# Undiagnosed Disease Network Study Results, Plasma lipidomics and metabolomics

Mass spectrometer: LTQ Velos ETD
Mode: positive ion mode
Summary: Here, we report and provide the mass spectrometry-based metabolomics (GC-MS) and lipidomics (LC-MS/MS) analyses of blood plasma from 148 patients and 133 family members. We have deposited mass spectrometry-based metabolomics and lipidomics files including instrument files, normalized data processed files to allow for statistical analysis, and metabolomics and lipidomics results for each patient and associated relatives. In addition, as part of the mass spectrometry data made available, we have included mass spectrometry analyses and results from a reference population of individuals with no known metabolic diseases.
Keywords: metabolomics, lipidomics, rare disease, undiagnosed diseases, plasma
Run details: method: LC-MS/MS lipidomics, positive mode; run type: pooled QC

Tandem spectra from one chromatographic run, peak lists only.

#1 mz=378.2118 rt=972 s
360.3356 (999) 361.3034 (818) 115.0817 (638) 248.1872 (608) 141.1393 (579) 113.0244 (487) 157.1315 (481) 318.2134 (473) 97.1288 (471) 111.1429 (351) 343.2507 (285) 319.1360 (176) 290.3055 (169) 359.4314 (156) 342.3112 (153) 231.2554 (129) 171.1398 (125) 320.2824 (124) 332.3011 (112) 350.3100 (106) 343.9434 (105) 147.1511 (86) 249.2242 (86) 151.1413 (82) 125.0376 (81) 169.1723 (78) 189.1903 (78) 139.1368 (77)

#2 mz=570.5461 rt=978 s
553.4720 (999) 272.3137 (528) 225.2195 (249) 552.5204 (156) 311.3462 (140) 535.3974 (119) 496.5403 (105) 254.3065 (97) 328.3701 (87) 371.1492 (83) 283.2773 (69) 135.0915 (59) 215.1620 (56) 271.3249 (54) 512.4528 (51) 561.9914 (45) 439.3469 (44)

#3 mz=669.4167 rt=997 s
611.4449 (999) 651.4395 (709) 311.3333 (674) 539.3629 (658) 283.3180 (380) 652.4544 (354) 425.2925 (327) 581.3993 (262) 312.3140 (224) 609.5524 (224) 595.4465 (212) 479.3359 (199) 353.3208 (196) 367.2816 (196) 325.2271 (191) 439.2478 (187) 481.2560 (185) 251.1914 (174) 593.4676 (171) 523.3945 (170) 409.3039 (166) 423.2506 (162) 531.5305 (159) 351.2292 (156) 369.1853 (151) 309.1618 (149) 253.1613 (142) 483.4117 (138)

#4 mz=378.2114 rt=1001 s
361.1547 (999) 360.2224 (978) 99.0460 (577) 115.1251 (479) 157.1368 (448) 318.2336 (361) 97.0475 (314) 141.1438 (313) 113.0428 (309) 248.1628 (305) 359.3584 (295) 101.1163 (263) 123.0735 (247) 85.0146 (179) 343.0031 (177) 137.0702 (177) 290.2575 (159) 289.2523 (145) 95.1124 (140) 139.1241 (134) 336.3833 (122) 155.1892 (121) 195.1176 (105) 319.2086 (96) 301.0555 (95) 131.0914 (88) 121.1538 (86) 320.2396 (84)

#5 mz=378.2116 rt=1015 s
360.3430 (999) 361.2269 (863) 99.0514 (620) 115.0638 (562) 157.0490 (300) 318.2721 (274) 248.2526 (273) 343.2858 (253) 111.1441 (251) 123.1556 (223) 141.1183 (202) 95.0943 (178) 359.3905 (167) 195.1270 (141) 320.3089 (116) 155.0573 (113) 159.1467 (111) 231.2106 (108) 290.2502 (102) 342.3843 (96) 289.2669 (78) 327.2010 (78) 332.3098 (76) 350.2029 (75) 261.1641 (74) 315.3433 (73) 319.2981 (73) 301.2477 (69)

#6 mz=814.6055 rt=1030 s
631.4686 (999) 184.0731 (499) 146.9816 (367) 609.4868 (215) 755.4614 (144)

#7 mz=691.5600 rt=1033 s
184.0732 (999) 185.0768 (263) 186.0776 (104)

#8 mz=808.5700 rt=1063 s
184.0436 (999) 748.5460 (554) 185.0499 (160) 749.5245 (100) 747.5885 (94) 624.5398 (59)

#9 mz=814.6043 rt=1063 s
184.0730 (999) 502.3283 (446) 503.3313 (129) 524.3165 (88) 504.3313 (68) 319.1940 (43) 443.2523 (43) 664.2719 (42) 694.4424 (41) 124.9999 (40)

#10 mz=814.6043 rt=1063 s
756.6447 (999) 673.6421 (330) 502.3526 (130) 755.6682 (85) 674.5894 (75) 796.5544 (67) 544.3494 (54) 503.4388 (46) 754.6434 (45)

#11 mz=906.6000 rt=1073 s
889.6968 (999) 846.6739 (830) 847.5838 (539) 888.6857 (429) 805.7250 (331) 429.1774 (320) 887.9247 (289) 778.6190 (282) 845.9139 (260) 848.6592 (245) 870.7402 (217) 502.4636 (196) 874.7577 (183) 624.3781 (168) 623.3900 (145) 808.7280 (144) 528.4286 (143) 505.3268 (141) 821.7792 (139) 785.4296 (137) 626.3989 (137) 786.7598 (135) 774.5792 (134) 625.4369 (129) 600.4954 (126) 806.9106 (124) 603.4400 (120) 871.7496 (118)

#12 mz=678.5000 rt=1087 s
537.4777 (999) 184.0732 (440) 536.4733 (169) 678.5032 (96) 535.4716 (93) 133.0858 (49) 554.4911 (46) 109.1007 (46) 209.1906 (46) 95.0850 (42)

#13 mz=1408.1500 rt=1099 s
704.5902 (999) 703.6855 (859) 887.7045 (774) 886.7552 (556) 705.5564 (193) 888.6548 (184) 717.6518 (40) 718.6632 (40)

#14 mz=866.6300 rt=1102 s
808.6901 (999) 807.6400 (140) 828.7206 (122) 848.7209 (109)

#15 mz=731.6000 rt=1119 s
184.0981 (999) 682.1535 (500) 185.0687 (280) 713.6153 (167) 186.0829 (104)

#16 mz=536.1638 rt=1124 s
281.0508 (999) 299.0615 (874) 149.0448 (578) 415.0364 (554) 344.9762 (227) 341.0176 (150) 221.0844 (147) 359.0281 (142) 223.0635 (114) 326.9655 (104) 147.0657 (97) 167.0553 (92) 239.0947 (52)

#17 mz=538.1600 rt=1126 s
149.0448 (999) 283.0481 (953) 301.0586 (936) 281.0509 (928) 417.0345 (818) 299.0613 (742) 300.0619 (392) 282.0511 (366) 346.9736 (341) 151.0414 (258) 328.9626 (186) 221.0844 (185) 343.0154 (184) 361.0267 (175) 344.9769 (160) 167.0553 (150) 147.0656 (146) 223.0672 (122) 416.0368 (118) 150.0436 (114) 415.0354 (105) 326.9650 (89) 225.0555 (88) 341.0179 (87) 345.9775 (85) 359.0294 (74) 327.9653 (63) 239.0952 (62)

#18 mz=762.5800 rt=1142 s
184.0732 (999) 186.0776 (440) 185.0768 (412) 187.0808 (105)

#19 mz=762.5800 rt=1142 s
184.0232 (999) 186.0508 (477) 185.0765 (440) 187.0591 (130)

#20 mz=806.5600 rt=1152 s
623.5007 (999) 747.4927 (557) 146.9817 (518) 806.5669 (340) 601.5184 (279) 184.0732 (59)

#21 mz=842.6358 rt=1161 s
659.5004 (999) 184.0729 (526) 146.9816 (360) 637.5180 (193) 783.4916 (170) 802.9110 (42)

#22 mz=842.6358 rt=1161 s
783.5767 (999) 784.6678 (380) 659.5599 (128) 782.7077 (51)

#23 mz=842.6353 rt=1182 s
784.7150 (999) 783.6803 (436) 184.1135 (122) 782.7295 (75)

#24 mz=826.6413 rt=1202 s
767.7551 (999) 768.7546 (634) 184.0971 (325) 767.0812 (288) 462.5020 (230) 464.4816 (218) 794.8436 (203) 809.5419 (178) 643.6241 (150) 685.7518 (111) 808.6099 (97) 764.7772 (96) 807.7924 (85) 818.2731 (81) 765.9111 (80) 725.6130 (64) 681.7618 (63) 654.0242 (59) 675.5179 (56) 542.3840 (56) 790.6846 (53) 635.3140 (53) 365.0236 (53) 797.2305 (53) 583.4153 (51) 544.6642 (50) 781.8271 (49) 520.3090 (46)

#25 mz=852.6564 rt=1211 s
793.5565 (999) 735.7764 (423) 794.6978 (413) 792.4792 (207) 669.4112 (125) 490.4589 (117) 283.3003 (97) 464.3818 (92) 817.0297 (77) 771.9332 (77) 840.6557 (72) 833.7213 (70) 822.7365 (67) 820.8497 (63) 832.7997 (63) 835.8026 (63) 790.5553 (62) 478.4128 (59) 536.2956 (56) 593.5239 (55) 767.6102 (55) 817.8074 (53) 466.4301 (52) 488.5129 (51) 795.5969 (50) 834.6779 (50) 808.7147 (47) 184.1355 (46)

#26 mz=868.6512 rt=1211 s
810.7714 (999) 809.6194 (155) 808.6119 (73) 490.3985 (66) 818.7535 (64)

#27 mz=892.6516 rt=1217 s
834.7674 (999) 761.7783 (133) 833.7358 (65)

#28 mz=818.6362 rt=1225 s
760.7539 (999) 759.7186 (230) 184.0951 (101)

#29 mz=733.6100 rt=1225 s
184.0731 (999) 185.0768 (262) 186.0775 (107)

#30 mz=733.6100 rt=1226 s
184.0701 (999) 185.0803 (280) 715.6876 (185) 186.0501 (114)

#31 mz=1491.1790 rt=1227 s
943.6794 (999) 760.6213 (681) 731.6437 (498) 774.6750 (81)

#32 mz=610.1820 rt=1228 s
355.0698 (999) 221.0844 (296) 285.0094 (230) 281.0509 (169) 299.0615 (156) 149.0449 (152) 400.9846 (139) 239.0948 (114) 415.0363 (101) 266.9990 (80) 418.9952 (53) 344.9766 (42)

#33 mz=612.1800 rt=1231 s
357.0674 (999) 355.0696 (770) 356.0703 (610) 221.0841 (410) 285.0093 (274) 149.0448 (265) 281.0507 (180) 402.9822 (179) 299.0613 (173) 287.0066 (168) 239.0946 (166) 417.0341 (145) 223.0805 (135) 283.0479 (130) 301.0584 (126) 222.0848 (117) 286.0096 (116) 300.0622 (90) 266.9993 (88) 401.9843 (87) 282.0507 (84) 420.9924 (74) 400.9841 (72) 416.0362 (61) 268.9956 (54) 415.0351 (54) 240.0947 (50) 147.0654 (48)

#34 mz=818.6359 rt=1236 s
760.6293 (999) 184.0361 (167) 759.6018 (116)

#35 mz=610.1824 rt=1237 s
355.0695 (999) 221.0842 (288) 285.0091 (240) 281.0506 (172) 299.0613 (160) 149.0447 (148) 400.9843 (139) 239.0945 (117) 415.0361 (110) 266.9988 (80) 418.9950 (56)

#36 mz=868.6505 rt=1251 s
810.6891 (999) 809.6725 (193) 808.6972 (154) 502.4144 (84) 506.4482 (46)

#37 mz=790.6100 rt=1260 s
184.0731 (999) 185.0768 (378) 186.0775 (376) 187.0809 (80)

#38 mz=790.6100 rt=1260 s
184.0885 (999) 186.0381 (403) 185.0376 (383) 187.0515 (84)

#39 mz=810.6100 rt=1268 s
750.6848 (999) 184.1031 (588) 751.6523 (312) 626.6658 (147) 749.8810 (127) 791.8281 (56) 792.8734 (47) 627.7531 (46)

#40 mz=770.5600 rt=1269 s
629.6260 (999) 628.6797 (249) 627.6484 (102) 184.0892 (78) 711.5944 (78)

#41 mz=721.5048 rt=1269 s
184.0952 (999) 663.5865 (237) 597.7126 (195) 703.5844 (136) 704.7502 (114) 185.1123 (110) 596.7411 (100) 598.6896 (81) 705.6630 (78) 661.6423 (70) 679.5187 (50) 283.2100 (49) 687.0606 (46) 702.8412 (46) 580.7050 (45) 533.2762 (41)

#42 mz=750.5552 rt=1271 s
184.0731 (999) 185.0769 (263) 146.9816 (149) 186.0778 (90) 626.5201 (66) 604.5372 (56) 387.2885 (41)

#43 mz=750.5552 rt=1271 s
625.6193 (999) 626.6365 (779) 184.0732 (776) 390.3355 (142) 185.0725 (132) 364.3020 (96) 392.3241 (86) 732.6783 (74) 663.6424 (73) 706.6900 (68) 707.6465 (62) 387.3550 (43) 603.7549 (40)

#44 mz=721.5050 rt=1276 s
184.0730 (999) 185.0767 (326) 186.0773 (178)

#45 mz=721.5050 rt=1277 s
184.0599 (999) 185.1339 (304) 186.1322 (94) 283.3293 (56) 703.7606 (51) 480.2935 (47) 481.6746 (42) 479.4232 (41)

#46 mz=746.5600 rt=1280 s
184.0587 (999) 605.5865 (644) 185.0301 (133) 604.5668 (132) 728.6788 (69) 603.5987 (54) 727.7051 (43)

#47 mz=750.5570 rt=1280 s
184.0732 (999) 185.0769 (192) 146.9819 (155) 186.0778 (72) 603.5327 (54) 361.2749 (51) 626.5200 (50)

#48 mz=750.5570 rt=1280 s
626.5732 (999) 390.2845 (916) 625.5585 (789) 184.0767 (525) 707.5767 (374) 732.6417 (239) 364.3315 (193) 185.1586 (150) 603.6727 (127) 609.6414 (123) 392.3330 (116) 361.2017 (90) 608.6031 (90) 604.7183 (89) 186.0549 (71) 359.3143 (55) 721.5857 (53) 729.0599 (52) 731.8666 (46) 387.3027 (45) 663.5960 (44) 706.5748 (43) 691.6926 (43)

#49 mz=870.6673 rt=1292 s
812.6613 (999) 811.6147 (346) 490.4759 (120) 852.6651 (72) 810.6829 (71)

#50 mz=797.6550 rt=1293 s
184.0760 (999) 779.7665 (125) 185.0480 (81) 737.6200 (78) 738.6164 (60)

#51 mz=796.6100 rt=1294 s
184.0964 (999) 185.0535 (150) 736.6606 (92) 527.3938 (85) 737.6329 (83) 526.3969 (48)
